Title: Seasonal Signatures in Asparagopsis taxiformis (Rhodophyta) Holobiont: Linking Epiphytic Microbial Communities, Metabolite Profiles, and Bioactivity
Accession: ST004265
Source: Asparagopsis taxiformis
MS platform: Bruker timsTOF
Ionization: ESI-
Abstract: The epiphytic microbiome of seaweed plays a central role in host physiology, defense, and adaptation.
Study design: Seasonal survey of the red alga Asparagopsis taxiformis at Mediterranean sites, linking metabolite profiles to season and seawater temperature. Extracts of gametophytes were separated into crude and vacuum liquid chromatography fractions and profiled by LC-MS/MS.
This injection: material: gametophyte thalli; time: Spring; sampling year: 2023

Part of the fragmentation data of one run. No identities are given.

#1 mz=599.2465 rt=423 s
{"x": [301.036, 303.013, 321.022, 381.167, 423.180], "rel_int": [50, 100, 69, 58, 51]}

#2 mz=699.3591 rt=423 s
{"x": [116.927, 277.149, 301.219, 397.136], "rel_int": [100, 85, 83, 100]}

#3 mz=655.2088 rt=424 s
{"x": [222.993, 277.147, 430.200, 555.273, 578.758, 655.205], "rel_int": [15, 23, 19, 26, 23, 100]}

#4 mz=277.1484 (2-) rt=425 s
{"x": [274.177, 277.148, 278.649, 279.143, 457.335, 458.338], "rel_int": [3, 100, 3, 1, 12, 2]}

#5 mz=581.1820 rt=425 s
{"x": [100.934, 205.907, 236.926, 301.039, 302.048, 309.952, 341.039, 410.171, 473.144, 490.143, 546.163, 565.185, 581.181], "rel_int": [11, 16, 40, 36, 11, 11, 10, 12, 10, 14, 15, 11, 100]}

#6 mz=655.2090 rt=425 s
{"x": [126.906, 152.989, 224.953, 555.284, 619.184, 655.208], "rel_int": [19, 19, 17, 26, 18, 100]}

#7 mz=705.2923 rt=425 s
{"x": [687.258, 687.287, 705.289], "rel_int": [17, 20, 100]}

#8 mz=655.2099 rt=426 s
{"x": [126.905, 270.138, 553.272, 556.282, 653.218, 655.211], "rel_int": [23, 22, 21, 49, 21, 100]}

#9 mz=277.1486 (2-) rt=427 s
{"x": [234.070, 258.859, 277.149, 279.153, 457.336, 458.334], "rel_int": [3, 2, 100, 2, 13, 4]}

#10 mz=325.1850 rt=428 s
{"x": [183.013, 325.185], "rel_int": [14, 100]}

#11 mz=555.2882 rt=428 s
{"x": [164.986, 225.006, 299.043, 475.348, 555.284], "rel_int": [1, 3, 1, 1, 100]}

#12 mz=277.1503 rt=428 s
{"x": [277.147], "rel_int": [100]}

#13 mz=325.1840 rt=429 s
{"x": [183.013, 325.184], "rel_int": [8, 100]}

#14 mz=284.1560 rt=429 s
{"x": [284.156], "rel_int": [100]}

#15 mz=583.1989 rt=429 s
{"x": [227.031, 409.241, 483.277, 581.304, 583.196], "rel_int": [24, 26, 33, 47, 100]}

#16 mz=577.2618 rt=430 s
{"x": [204.057, 299.045, 300.049, 301.033, 301.046, 339.036, 448.273, 476.787, 521.388], "rel_int": [3, 100, 11, 2, 5, 9, 5, 4, 3]}

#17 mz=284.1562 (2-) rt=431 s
{"x": [251.983, 284.156, 285.657, 287.224, 471.353, 473.349], "rel_int": [7, 100, 8, 8, 9, 5]}

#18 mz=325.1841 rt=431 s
{"x": [183.011, 325.184], "rel_int": [3, 100]}

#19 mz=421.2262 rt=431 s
{"x": [421.225], "rel_int": [100]}

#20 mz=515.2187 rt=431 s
{"x": [152.996, 162.176, 227.032, 245.044, 251.202, 479.238, 515.219], "rel_int": [69, 41, 93, 100, 80, 58, 63]}

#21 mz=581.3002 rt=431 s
{"x": [301.040, 581.297], "rel_int": [27, 100]}

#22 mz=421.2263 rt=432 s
{"x": [403.225, 421.224], "rel_int": [13, 100]}

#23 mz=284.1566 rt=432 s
{"x": [284.157], "rel_int": [100]}

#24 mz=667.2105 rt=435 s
{"x": [126.905, 539.298, 540.307], "rel_int": [100, 43, 15]}

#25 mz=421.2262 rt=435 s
{"x": [339.200, 421.226], "rel_int": [25, 100]}

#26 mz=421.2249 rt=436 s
{"x": [421.226], "rel_int": [100]}

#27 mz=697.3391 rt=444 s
{"x": [235.079, 397.135, 419.116, 653.375, 697.340], "rel_int": [12, 34, 100, 26, 13]}

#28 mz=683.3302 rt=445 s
{"x": [494.273, 683.333], "rel_int": [11, 100]}

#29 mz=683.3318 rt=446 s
{"x": [126.904, 683.332], "rel_int": [25, 100]}

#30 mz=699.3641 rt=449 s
{"x": [255.233, 297.061, 397.134, 398.139, 415.147, 419.121, 420.117, 459.109, 653.376, 699.365], "rel_int": [23, 13, 94, 27, 39, 24, 31, 13, 26, 100]}

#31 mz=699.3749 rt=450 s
{"x": [169.838, 255.233, 293.177, 397.133, 398.137, 415.144, 416.150, 419.118, 459.113, 460.114, 653.376, 654.381], "rel_int": [5, 17, 6, 100, 20, 9, 9, 31, 6, 9, 46, 22]}

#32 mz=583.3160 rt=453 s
{"x": [583.270, 583.314], "rel_int": [5, 100]}

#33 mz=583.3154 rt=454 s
{"x": [225.006, 583.316], "rel_int": [8, 100]}

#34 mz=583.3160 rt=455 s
{"x": [164.986, 583.316], "rel_int": [7, 100]}

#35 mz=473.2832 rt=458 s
{"x": [473.284], "rel_int": [100]}

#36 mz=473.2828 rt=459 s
{"x": [473.283, 473.386], "rel_int": [100, 22]}

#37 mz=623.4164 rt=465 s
{"x": [119.035, 179.058, 443.353, 444.355, 623.413], "rel_int": [27, 45, 100, 27, 13]}

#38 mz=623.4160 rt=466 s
{"x": [179.057, 443.351, 444.355], "rel_int": [23, 100, 72]}

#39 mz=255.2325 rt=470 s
{"x": [255.234], "rel_int": [100]}

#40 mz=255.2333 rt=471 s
{"x": [255.233], "rel_int": [100]}
